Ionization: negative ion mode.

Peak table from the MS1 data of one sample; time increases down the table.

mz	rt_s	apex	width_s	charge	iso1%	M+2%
446.924	281	2.6e4	20	1	26	105
560.905	283	2.0e4	20	-	-	-
562.901	283	2.0e4	20	1	45	42
158.979	284	2.2e4	15	-	-	-
684.888	284	1.7e4	18	1	53	-
474.922	285	1.9e4	14	1	49	24
614.902	287	1.8e5	11	-	-	-
616.901	287	1.5e5	11	1	52	23
729.884	287	1.3e5	11	-	-	-
844.865	287	7.4e4	8	1	75	48
843.866	287	5.0e4	9	-	-	-
958.846	287	3.8e4	8	1	86	67
842.865	287	3.3e4	9	-	-	-
558.912	287	3.1e4	9	2	54	-
676.884	287	2.9e4	14	-	-	-
672.893	287	2.7e4	8	2	88	-
731.383	287	2.6e4	8	1	44	-
675.889	287	2.5e4	14	-	-	-
957.847	287	2.1e4	9	-	-	-
845.365	287	2.1e4	8	1	60	46
816.869	287	2.0e4	11	-	-	-
786.874	287	2.0e4	8	2	99	-
700.888	287	2.0e4	11	-	-	-
959.346	287	2.0e4	7	2	164	-
844.366	287	1.8e4	8	-	-	-
818.866	287	1.6e4	11	1	57	47
956.847	287	1.6e4	8	-	-	-
272.959	288	3.3e5	14	1	26	29
500.921	288	3.1e5	11	-	-	-
386.940	288	2.4e5	14	1	36	43
501.922	288	1.8e5	11	-	-	-
502.918	288	1.7e5	11	1	40	19
730.882	288	1.6e5	11	1	65	40
615.903	288	1.5e5	11	-	-	-
728.883	288	1.3e5	11	-	-	-
586.907	288	8.3e4	11	-	-	-
588.904	288	5.9e4	12	1	59	32
587.908	288	5.8e4	11	-	-	-
472.926	288	3.2e4	14	-	-	-
674.888	288	3.1e4	14	-	-	-
702.886	288	2.7e4	11	1	69	49
1073.828	288	2.5e4	8	1	53	46
559.912	288	2.2e4	11	-	-	-
616.402	288	2.1e4	8	-	-	-
730.384	288	2.1e4	9	-	-	-
701.890	288	2.0e4	11	-	-	-
817.868	288	1.9e4	11	-	-	-
473.927	288	1.9e4	14	-	-	-
1072.828	288	1.8e4	8	-	-	-
617.401	288	1.8e4	8	-	-	-
682.890	289	1.8e4	18	-	-	-
516.898	291	2.0e4	11	1	43	35
677.885	291	1.6e4	15	-	-	-
332.943	295	2.2e4	31	1	6	75
1145.694	299	2.5e4	24	1	65	25
875.330	299	2.5e4	21	1	35	10
659.397	302	2.5e4	23	1	39	7
348.103	305	2.5e4	20	1	17	-
399.047	310	4.7e4	10	-	-	-
565.050	315	2.4e5	8	1	16	-
535.039	315	2.6e4	8	-	-	-
516.819	317	4.4e4	15	-	-	-
432.858	317	3.1e4	15	-	-	-
348.896	317	2.7e4	13	-	-	-
668.770	317	2.6e4	8	-	-	-
752.731	317	2.5e4	13	-	-	-
602.779	317	2.0e4	14	-	-	-
196.947	317	1.9e4	16	-	-	-
264.935	317	1.7e4	9	-	-	-
600.782	318	5.1e4	14	-	-	-
638.686	320	3.5e4	6	-	-	-
622.712	320	3.4e4	8	-	-	-
554.724	320	3.2e4	8	-	-	-
722.647	320	2.7e4	9	-	-	-
538.750	320	2.6e4	9	-	-	-
874.596	320	2.2e4	8	-	-	-
470.762	320	2.1e4	9	-	-	-
386.800	320	1.9e4	6	-	-	-
684.743	321	6.4e4	14	1	15	40
1022.590	321	2.5e4	12	-	-	-
836.693	321	1.9e4	14	-	-	-
1104.553	321	1.8e4	11	-	-	-
768.704	323	6.5e4	14	1	20	48
852.667	323	6.4e4	12	1	20	45
936.629	323	4.1e4	12	1	25	81
953.603	323	3.1e4	11	-	-	-
1020.590	323	2.8e4	12	-	-	-
659.736	323	2.4e4	11	-	-	-
911.622	323	2.1e4	7	-	-	-
1206.485	323	2.0e4	9	-	-	-
704.712	323	1.9e4	12	-	-	-
700.717	325	1.9e5	12	1	20	50
616.755	325	1.7e5	14	1	12	39
784.678	325	1.5e5	12	1	28	62
868.640	325	1.4e5	12	1	25	65
954.601	325	7.5e4	10	-	-	-
1036.564	325	5.8e4	9	1	34	100
742.697	325	3.1e4	11	-	-	-
828.657	325	2.3e4	8	-	-	-
868.736	325	2.2e4	6	-	-	-
